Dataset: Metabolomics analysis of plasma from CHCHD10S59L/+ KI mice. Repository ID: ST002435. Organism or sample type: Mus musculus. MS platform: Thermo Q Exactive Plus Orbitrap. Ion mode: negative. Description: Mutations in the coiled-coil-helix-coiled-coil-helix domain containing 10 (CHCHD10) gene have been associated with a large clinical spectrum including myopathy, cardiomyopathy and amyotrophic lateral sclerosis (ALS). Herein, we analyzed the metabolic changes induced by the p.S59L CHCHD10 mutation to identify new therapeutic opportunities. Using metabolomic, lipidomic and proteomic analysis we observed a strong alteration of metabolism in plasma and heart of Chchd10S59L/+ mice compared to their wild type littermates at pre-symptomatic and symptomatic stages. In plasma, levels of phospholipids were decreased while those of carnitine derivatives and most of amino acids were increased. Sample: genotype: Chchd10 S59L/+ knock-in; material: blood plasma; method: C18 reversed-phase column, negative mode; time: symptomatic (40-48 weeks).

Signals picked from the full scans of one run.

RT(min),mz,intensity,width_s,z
1.21,152.001,5.9e5,11,-
1.21,125.898,4.1e5,9,-
1.21,231.915,2.9e5,5,-
1.21,228.942,2.9e5,5,-
1.21,118.932,2.1e5,8,-
1.21,126.019,2.0e5,6,-
1.21,275.890,2.0e5,4,-
1.22,169.899,7.2e5,5,-
1.22,281.055,4.1e5,5,-
1.22,182.916,3.7e5,7,-
1.22,252.980,3.3e5,7,-
1.22,153.030,2.8e5,5,-
1.22,404.835,2.1e5,6,-
1.22,162.956,2.0e5,8,-
1.22,126.997,1.9e5,4,-
1.22,208.983,1.6e5,4,-
1.22,180.920,8.7e5,7,-
1.22,144.029,6.0e5,6,-
1.22,161.856,4.2e5,7,-
1.22,387.037,3.5e5,5,-
1.22,171.946,3.2e5,5,-
1.22,187.001,2.9e5,6,-
1.22,448.862,2.5e5,5,-
1.22,143.909,1.9e5,7,-
1.22,228.916,1.9e5,6,-
1.22,197.881,1.5e5,5,-
1.22,178.920,6.4e5,7,-
1.22,141.912,5.8e5,6,-
1.22,125.000,4.8e5,3,-
1.22,402.838,3.2e5,4,-
1.22,446.865,3.2e5,5,-
1.22,168.835,3.1e5,6,-
1.22,327.900,2.5e5,6,-
1.22,322.872,2.2e5,6,-
1.22,468.847,2.1e5,5,-
1.22,125.023,1.8e5,7,-
1.22,286.974,1.8e5,3,-
1.22,324.094,1.6e5,6,-
1.22,184.913,1.4e5,6,-
1.22,421.983,1.4e5,2,-
1.23,225.915,6.6e5,9,-
1.23,179.928,3.8e5,6,-
1.23,143.864,2.4e5,6,-
1.23,263.009,4.4e5,6,-
1.23,120.898,3.9e5,5,-
1.23,295.849,3.7e5,8,-
1.23,185.021,3.3e5,10,-
1.23,143.950,2.8e5,4,-
1.23,325.904,2.6e5,5,-
1.23,268.948,2.1e5,6,-
1.23,335.110,2.0e5,3,-
1.23,188.949,2.0e5,4,-
1.23,126.904,1.8e5,4,-
1.23,257.819,1.8e5,3,-
1.24,410.888,8.4e5,5,-
1.24,127.869,7.4e5,15,-
1.24,420.917,5.7e5,5,-
1.24,171.896,4.8e5,6,-
1.24,464.943,4.6e5,5,-
1.24,141.867,3.1e5,13,-
1.24,252.881,2.3e5,3,-
1.24,160.837,2.3e5,3,-
1.24,415.892,2.1e5,3,-
1.24,379.959,2.1e5,6,-
1.24,195.883,1.4e5,5,-
1.24,269.942,8.2e5,5,-
1.24,234.976,6.6e5,5,-
1.24,71.012,5.5e5,6,-
1.24,234.915,4.5e5,5,-
1.24,105.935,2.4e5,5,-
1.24,233.915,2.0e5,5,-
1.24,221.922,1.8e5,6,-
1.24,230.914,1.5e5,7,-
1.24,216.898,1.4e5,7,-
1.25,187.977,8.8e5,5,-
1.25,211.894,5.9e5,6,-
1.25,251.863,5.2e5,4,-
1.25,78.958,3.7e5,14,-
1.25,412.885,3.0e5,5,-
1.25,232.914,2.5e5,7,-
1.25,359.841,2.5e5,5,-
1.25,408.893,2.0e5,4,-
1.25,126.889,1.8e5,8,-
1.25,438.792,1.4e5,5,-
1.25,246.882,1.4e5,3,-
1.25,240.983,1.4e5,5,-
1.25,233.972,3.8e5,5,-
1.25,239.913,3.5e5,6,-
1.25,236.971,2.4e5,5,-
1.25,413.896,2.4e5,2,-
1.25,273.901,2.1e5,6,-
1.25,369.869,1.8e5,3,-
1.25,307.948,1.6e5,5,-
1.25,129.866,1.4e5,7,-
1.25,126.891,1.4e5,4,-
1.26,243.968,7.1e5,4,-
1.26,313.005,4.8e5,4,-
1.26,269.088,4.6e5,6,-
1.26,249.866,4.4e5,4,-
1.26,227.973,3.6e5,6,-
